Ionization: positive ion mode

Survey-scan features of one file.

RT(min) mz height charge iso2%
6.62 567.275 5.1e1 - -
6.62 566.185 1.9e1 - -
6.64 159.965 1.3e1 - -
6.65 169.975 1.7e1 - -
6.66 111.987 2.1e1 - -
6.68 128.956 5.3e1 - -
6.68 130.011 2.1e1 - -
6.68 171.991 1.5e1 - -
6.69 158.003 4.3e1 - -
6.71 115.968 2.3e1 - -
6.71 110.021 2.2e1 - -
6.71 139.988 1.9e1 - -
6.71 154.995 1.6e1 - -
6.73 317.226 1.6e1 - -
6.75 143.040 1.3e1 - -
6.76 186.955 3.9e1 - -
6.76 114.973 1.6e1 - -
6.77 100.512 1.5e1 - -
6.80 267.148 1.3e1 - -
6.82 110.023 2.0e1 - -
6.82 102.015 1.4e1 - -
6.83 186.952 3.9e1 - -
6.83 791.162 2.1e1 - -
6.85 128.954 5.5e1 - -
6.85 169.980 1.6e1 - -
6.87 285.160 2.3e1 - -
6.87 100.515 1.4e1 - -
6.87 130.967 5.3e1 - -
6.87 112.020 3.2e1 - -
6.94 114.974 1.3e1 - -
6.95 182.974 1.5e1 - -
6.97 111.022 6.5e1 - -
6.97 115.965 1.6e1 - -
6.98 130.013 1.8e1 - -
6.99 141.961 3.6e1 - -
6.99 111.984 2.3e1 - -
6.99 616.224 2.2e1 - -
7.04 1463.510 1.5e1 - -
7.07 130.970 6.0e1 - -
7.07 141.957 3.1e1 - -
7.09 186.954 4.1e1 - -
7.09 429.973 3.0e1 - -
7.09 715.017 1.7e1 - -
7.09 145.934 1.4e1 - -
7.09 645.241 2.7e1 - -
7.09 102.018 2.3e1 - -
7.10 100.512 1.9e1 - -
7.10 115.968 1.7e1 - -
7.11 549.100 2.8e1 - -
7.14 112.964 2.1e1 - -
7.15 506.324 3.0e1 - -
7.15 594.246 2.2e1 - -
7.15 682.140 2.1e1 - -
7.15 139.989 1.2e1 - -
7.16 385.126 7.2e1 - -
7.16 257.181 7.1e1 - -
7.16 177.125 6.7e1 - -
7.16 159.117 5.2e1 - -
7.16 603.386 5.0e1 - -
7.16 360.256 4.8e1 - -
7.16 709.316 4.6e1 - -
7.16 307.076 4.5e1 - -
7.16 133.103 4.2e1 - -
7.16 487.302 4.0e1 - -
7.16 1092.412 3.4e1 - -
7.16 171.104 2.5e1 - -
7.16 107.091 2.1e1 - -
7.16 265.205 1.9e1 - -
7.16 386.125 1.8e1 - -
7.16 362.120 1.7e1 - -
7.17 167.144 2.9e1 - -
7.17 733.299 1.2e1 - -
7.22 297.206 3.4e1 - -
7.22 241.883 1.3e1 - -
7.26 128.956 4.9e1 - -
7.26 616.234 2.5e1 - -
7.27 110.022 2.1e1 - -
7.28 113.966 6.0e1 - -
7.28 169.977 2.0e1 - -
7.29 115.970 1.9e1 - -
7.31 130.967 5.9e1 - -
7.32 112.018 3.3e1 - -
7.33 111.986 2.5e1 - -
7.34 114.968 1.3e1 - -
7.36 171.992 1.6e1 - -
7.37 141.960 3.5e1 - -
7.39 128.952 4.9e1 - -
7.40 158.003 3.7e1 - -
7.40 401.152 3.5e1 - -
7.40 154.989 2.7e1 - -
7.40 130.012 2.3e1 - -
7.40 139.987 2.0e1 - -
7.41 432.076 1.9e1 - -
7.44 128.955 5.2e1 - -
7.46 186.955 5.4e1 - -
7.46 143.958 1.2e1 - -
7.48 159.970 1.4e1 - -
7.48 130.009 1.8e1 - -
7.51 159.964 1.3e1 - -
7.52 238.057 4.5e1 - -
7.52 285.053 3.4e1 - -
7.53 102.018 1.8e1 - -
7.53 251.118 1.8e1 - -
7.53 193.115 1.7e1 - -
7.55 139.987 1.4e1 - -
7.58 696.347 3.4e1 - -
7.58 283.100 1.8e1 - -
7.58 626.415 1.6e1 - -
7.59 712.354 6.0e1 - -
7.59 489.324 4.8e1 - -
7.59 1100.456 3.1e1 - -
7.59 1069.500 2.6e1 - -
7.59 724.356 1.2e1 - -
7.59 387.143 7.2e1 - -
7.59 376.283 7.2e1 - -
7.59 389.143 4.9e1 - -
7.59 133.103 4.9e1 - -
7.59 267.056 4.8e1 - -
7.59 625.422 4.8e1 - -
7.59 362.271 4.2e1 - -
7.59 171.101 3.7e1 - -
7.59 851.488 3.4e1 - -
7.59 151.112 2.6e1 - -
7.59 700.386 1.6e1 - -
7.59 125.099 1.6e1 - -
7.60 1097.449 4.0e1 - -
7.60 313.229 3.6e1 - -
7.60 167.141 3.6e1 - -
7.60 367.129 3.5e1 - -
7.60 607.402 3.2e1 - -
7.60 1099.452 2.2e1 - -
7.61 613.255 2.5e1 - -
7.62 165.126 4.3e1 - -
7.63 323.070 3.0e1 - -
7.63 141.957 2.9e1 - -
7.63 147.120 2.6e1 - -
7.65 115.972 1.8e1 - -
7.65 110.022 1.8e1 - -
7.68 721.293 2.4e1 - -
7.68 600.259 1.9e1 - -
7.69 599.279 5.0e1 - -
7.69 310.076 3.9e1 - -
7.69 270.074 3.7e1 - -
7.69 467.234 2.9e1 - -
7.69 137.095 2.7e1 - -
7.69 141.096 1.6e1 - -
7.70 135.117 6.8e1 - -
7.70 273.068 6.2e1 - -
7.70 121.104 4.6e1 - -
7.70 105.073 4.2e1 - -
7.70 270.080 4.0e1 - -
7.70 310.085 3.8e1 - -
7.70 504.178 2.9e1 1 -
7.70 149.137 2.1e1 - -
7.70 113.097 1.5e1 - -
7.70 480.203 6.2e1 - -
7.70 481.211 4.1e1 - -
7.71 720.288 2.4e1 - -
7.71 109.106 1.6e1 - -
7.74 385.243 2.1e1 - -
7.75 111.024 6.2e1 - -
7.75 112.020 3.6e1 - -
7.78 115.968 1.4e1 - -
7.79 159.963 1.2e1 - -
7.81 169.978 2.0e1 - -
7.81 130.969 5.3e1 - -
7.81 186.954 4.5e1 - -
7.86 141.961 3.9e1 - -
7.86 112.965 2.0e1 - -
7.86 102.016 1.7e1 - -
7.87 110.023 2.4e1 - -
7.91 680.213 5.4e1 - -
7.92 679.208 5.4e1 - -
7.92 682.227 5.3e1 - -
7.92 681.207 3.0e1 - -
7.92 655.243 1.7e1 - -
7.92 154.995 1.5e1 - -
7.93 684.213 2.8e1 - -
7.93 100.513 1.9e1 - -
7.94 284.238 1.7e1 - -
7.95 513.248 5.4e1 - -
7.95 641.188 3.7e1 - -
7.95 569.285 3.0e1 - -
7.95 637.217 2.2e1 - -
7.95 630.330 1.5e1 - -
7.95 130.004 1.2e1 - -
7.97 299.226 3.8e1 - -
7.97 511.218 1.4e1 - -
7.97 130.970 6.2e1 - -
7.97 565.259 2.1e1 - -
7.98 182.977 1.4e1 - -
8.00 186.956 4.6e1 - -
8.00 141.960 4.1e1 - -
8.00 143.966 1.4e1 - -
8.00 111.981 1.4e1 - -
8.00 112.517 1.2e1 - -
8.02 128.953 5.2e1 - -
8.02 102.016 1.8e1 - -
8.02 115.965 1.9e1 - -
8.04 139.988 1.8e1 - -
